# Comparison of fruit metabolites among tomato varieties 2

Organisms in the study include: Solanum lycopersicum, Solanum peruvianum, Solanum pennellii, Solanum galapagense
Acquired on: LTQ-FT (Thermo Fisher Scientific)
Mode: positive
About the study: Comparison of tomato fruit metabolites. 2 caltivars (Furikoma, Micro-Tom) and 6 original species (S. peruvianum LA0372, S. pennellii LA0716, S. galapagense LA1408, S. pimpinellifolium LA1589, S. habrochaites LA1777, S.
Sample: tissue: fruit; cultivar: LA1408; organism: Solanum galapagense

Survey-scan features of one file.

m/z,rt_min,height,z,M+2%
308.085,11.15,1.2e4,-,-
252.217,11.15,1.1e4,-,-
143.118,11.15,9.5e3,-,-
307.088,11.15,8.3e3,-,-
307.587,11.15,8.0e3,-,-
613.148,11.18,1.4e4,-,-
163.060,11.18,1.2e4,-,-
308.000,11.18,1.0e4,-,-
493.128,11.18,6.7e3,-,-
234.061,11.18,6.4e3,-,-
198.185,11.21,1.6e4,-,-
377.034,11.21,4.8e3,-,-
429.118,11.23,1.9e4,-,-
308.091,11.23,6.5e3,-,-
380.041,11.23,6.0e3,-,-
551.852,11.26,7.5e3,-,-
610.294,11.29,1.0e4,-,-
834.908,11.29,4.1e3,-,-
245.076,11.32,1.7e4,-,-
1101.660,11.32,4.7e3,-,-
307.085,11.35,6.4e4,-,-
198.185,11.35,1.4e4,-,-
286.103,11.38,3.8e4,-,-
266.232,11.38,2.2e4,-,-
539.625,11.38,7.4e3,-,-
376.042,11.42,1.6e4,-,-
609.298,11.42,9.2e3,-,-
812.416,11.42,8.9e3,-,-
269.814,11.42,7.0e3,-,-
810.444,11.42,4.1e3,-,-
364.065,11.48,6.5e4,-,-
906.425,11.48,4.7e3,-,-
286.103,11.51,4.7e4,-,-
245.077,11.51,4.7e4,-,-
294.264,11.51,2.3e4,-,-
469.353,11.51,2.0e4,-,-
541.280,11.51,1.1e4,-,-
359.749,11.51,7.6e3,-,-
378.042,11.51,6.2e3,-,-
1139.647,11.51,4.9e3,-,-
1118.720,11.54,1.4e4,-,-
324.207,11.54,1.3e4,-,-
104.165,11.54,6.6e3,-,-
269.809,11.57,8.1e3,-,-
252.217,11.61,9.7e3,-,-
438.117,11.61,9.0e3,-,-
224.186,11.64,1.0e4,-,-
142.097,11.64,8.4e3,-,-
810.932,11.64,7.4e3,-,-
377.036,11.64,3.5e3,-,-
198.185,11.67,1.5e4,-,-
438.117,11.70,1.1e4,-,-
489.146,11.73,6.9e4,-,-
173.128,11.73,2.5e4,-,-
932.447,11.73,9.6e3,-,-
753.064,11.73,6.5e3,-,-
235.163,11.73,3.0e3,-,-
407.129,11.76,5.2e4,-,-
511.176,11.76,2.3e4,-,-
267.107,11.79,2.5e4,-,-
284.134,11.79,1.4e4,-,-
176.055,11.79,1.4e4,-,-
515.110,11.83,2.6e4,-,-
427.144,11.83,8.8e3,-,-
1123.676,11.83,7.8e3,-,-
376.028,11.83,7.1e3,-,-
381.035,11.89,1.5e4,-,-
324.207,11.89,1.2e4,-,-
810.374,11.89,1.2e4,-,-
319.150,11.91,2.6e4,-,-
612.207,11.91,8.9e3,-,-
188.055,11.94,6.3e4,-,-
223.107,11.94,1.8e4,-,-
325.113,11.94,1.2e4,-,-
241.154,11.94,9.8e3,-,-
345.121,11.97,3.4e4,-,-
142.097,11.97,1.1e4,-,-
182.081,12.00,4.2e4,-,-
249.206,12.00,3.3e4,-,-
223.108,12.00,3.1e4,-,-
625.274,12.00,5.7e3,-,-
318.118,12.03,2.3e4,-,-
375.102,12.03,1.7e4,-,-
226.011,12.03,9.5e3,-,-
182.081,12.06,5.9e4,-,-
205.082,12.06,2.9e4,-,-
610.273,12.06,2.1e4,-,-
796.328,12.06,1.8e4,-,-
233.113,12.06,1.2e4,-,-
392.130,12.08,2.9e4,-,-
328.125,12.11,2.3e4,-,-
903.937,12.11,1.4e4,2,-
381.035,12.11,1.3e4,-,-
448.126,12.11,1.1e4,-,-
455.151,12.14,7.8e4,-,-
236.184,12.14,2.8e4,-,-
687.196,12.14,1.3e4,-,-
339.155,12.17,6.5e4,-,-
370.153,12.17,3.9e4,-,-
378.080,12.17,1.2e4,-,-
380.300,12.25,3.0e4,-,-
132.102,12.25,1.6e4,-,-
179.118,12.28,3.7e4,-,-
753.063,12.31,7.5e3,-,-
253.128,12.34,5.2e4,-,-
626.210,12.34,1.4e4,-,-
195.088,12.34,1.3e4,-,-
541.281,12.34,1.2e4,-,-
324.207,12.34,1.1e4,-,-
207.159,12.34,9.1e3,-,-
439.144,12.37,7.8e4,-,-
456.171,12.37,1.7e4,-,-
198.185,12.40,1.4e4,-,-
207.159,12.40,1.1e4,-,-
168.066,12.40,6.2e3,-,-
380.033,12.43,7.9e4,-,-
269.088,12.43,4.5e4,-,-
185.165,12.46,3.7e4,-,-
204.087,12.46,1.3e4,-,-
810.876,12.48,1.1e4,-,-
266.232,12.51,2.3e4,-,-
173.128,12.57,7.4e3,-,-
590.229,12.59,2.9e4,-,-
142.097,12.62,1.9e4,-,-
163.060,12.65,7.4e3,-,-
325.113,12.68,1.7e4,-,-
469.353,12.71,2.1e4,-,-
195.088,12.75,1.5e4,-,-
198.185,12.75,1.4e4,-,-
551.351,12.75,1.1e4,-,-
391.284,12.75,8.4e3,-,-
279.159,12.75,5.4e3,-,-
185.165,12.78,6.0e4,-,-
294.264,12.78,2.1e4,-,-
812.415,12.78,1.1e4,-,-
268.061,12.78,7.9e3,-,-
381.035,12.81,1.6e4,-,-
380.042,12.81,3.8e3,-,-
185.165,12.84,7.8e4,-,-
224.185,12.84,7.9e3,-,-
308.000,12.84,7.7e3,-,-
163.060,12.84,7.3e3,-,-
236.114,12.84,5.5e3,-,-
538.125,12.86,5.4e4,-,-
186.173,12.86,2.2e4,-,-
382.029,12.86,1.1e4,-,-
612.207,12.86,7.3e3,-,-
294.118,12.89,3.4e4,-,-
252.217,12.89,1.1e4,-,-
143.118,12.89,9.9e3,-,-
1124.681,12.89,5.7e3,-,-
236.184,12.92,3.1e4,-,-
636.206,12.92,1.3e4,-,-
810.933,12.92,9.3e3,-,-
885.364,12.95,3.3e4,1,-
322.150,12.95,3.2e4,-,-
575.158,12.95,2.5e4,-,-
376.042,12.95,2.0e4,1,34
299.074,12.95,1.3e4,-,-
380.027,12.95,1.2e4,-,-
618.195,12.95,1.1e4,-,-
391.284,12.95,1.1e4,-,-
1139.650,12.95,9.8e3,-,-
377.041,12.98,4.7e4,1,-
195.088,12.98,1.5e4,-,-
198.185,12.98,1.3e4,-,-
540.946,13.04,2.9e4,-,-
309.998,13.04,1.1e4,-,-
541.281,13.04,1.1e4,-,-
287.222,13.04,5.1e3,-,-
249.206,13.08,3.6e4,1,-
1119.724,13.08,1.1e4,-,-
267.144,13.11,2.1e4,-,-
342.141,13.13,7.1e4,-,-
252.217,13.19,1.0e4,-,-
1101.661,13.19,8.2e3,-,-
666.217,13.23,7.4e4,1,-
648.206,13.23,4.8e4,1,-
648.195,13.23,9.6e3,-,-
239.212,13.26,8.9e3,-,-
359.748,13.26,7.5e3,-,-
142.097,13.29,2.1e4,-,-
812.274,13.29,2.0e4,-,-
539.613,13.29,9.5e3,-,-
163.060,13.29,4.3e3,-,-
271.075,13.32,5.1e4,-,-
294.264,13.32,2.4e4,-,-
541.281,13.32,1.2e4,-,-
470.356,13.32,8.1e3,-,-
350.090,13.35,3.6e4,-,-
207.159,13.35,1.2e4,-,-
143.118,13.35,1.2e4,-,-
204.087,13.35,7.5e3,-,-
610.303,13.35,4.0e3,-,-
434.169,13.37,5.3e4,-,-
469.347,13.37,5.2e3,-,-
380.042,13.37,4.7e3,-,-
198.185,13.40,1.6e4,-,-
379.042,13.40,5.8e3,-,-
378.045,13.40,5.1e3,-,-
